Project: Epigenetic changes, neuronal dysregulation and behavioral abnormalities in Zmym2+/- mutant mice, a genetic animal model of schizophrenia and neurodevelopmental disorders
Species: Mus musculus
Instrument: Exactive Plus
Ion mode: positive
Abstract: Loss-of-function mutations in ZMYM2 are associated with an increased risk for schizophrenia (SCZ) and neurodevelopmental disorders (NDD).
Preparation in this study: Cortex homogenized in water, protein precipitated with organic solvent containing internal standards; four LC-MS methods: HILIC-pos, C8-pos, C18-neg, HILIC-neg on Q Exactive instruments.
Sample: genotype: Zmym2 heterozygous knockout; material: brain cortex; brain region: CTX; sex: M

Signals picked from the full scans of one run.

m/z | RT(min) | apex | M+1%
369.352 | 8.71 | 1.2e5 | -
540.464 | 8.71 | 9.3e4 | -
282.279 | 8.71 | 9.1e4 | -
236.078 | 8.71 | 7.4e4 | -
806.493 | 8.72 | 2.8e5 | -
922.555 | 8.72 | 2.6e5 | -
381.298 | 8.72 | 1.5e5 | -
255.232 | 8.72 | 1.3e5 | -
421.322 | 8.72 | 1.1e5 | -
241.216 | 8.72 | 8.5e4 | -
834.505 | 8.72 | 6.6e5 | 41
818.568 | 8.72 | 2.7e5 | -
574.518 | 8.72 | 1.9e5 | -
711.538 | 8.72 | 1.7e5 | -
919.479 | 8.72 | 1.4e5 | -
706.583 | 8.72 | 1.3e5 | -
284.295 | 8.72 | 1.3e5 | -
793.495 | 8.72 | 1.3e5 | -
820.030 | 8.72 | 1.2e5 | -
327.290 | 8.72 | 1.2e5 | -
793.597 | 8.72 | 1.1e5 | -
477.370 | 8.72 | 9.4e4 | -
245.132 | 8.72 | 8.5e4 | -
526.412 | 8.72 | 8.5e4 | -
361.222 | 8.72 | 8.1e4 | -
467.447 | 8.72 | 7.2e4 | -
534.526 | 8.73 | 1.1e5 | -
486.452 | 8.73 | 8.6e4 | -
237.075 | 8.73 | 4.0e5 | -
552.536 | 8.73 | 2.8e5 | 48
768.596 | 8.73 | 2.4e5 | -
770.614 | 8.73 | 1.3e5 | -
256.264 | 8.73 | 1.1e5 | -
397.368 | 8.73 | 9.1e4 | -
425.400 | 8.73 | 8.8e4 | -
441.298 | 8.74 | 3.9e5 | -
447.347 | 8.74 | 1.8e5 | -
792.595 | 8.74 | 1.7e5 | -
399.251 | 8.74 | 1.4e5 | -
596.526 | 8.74 | 1.1e5 | -
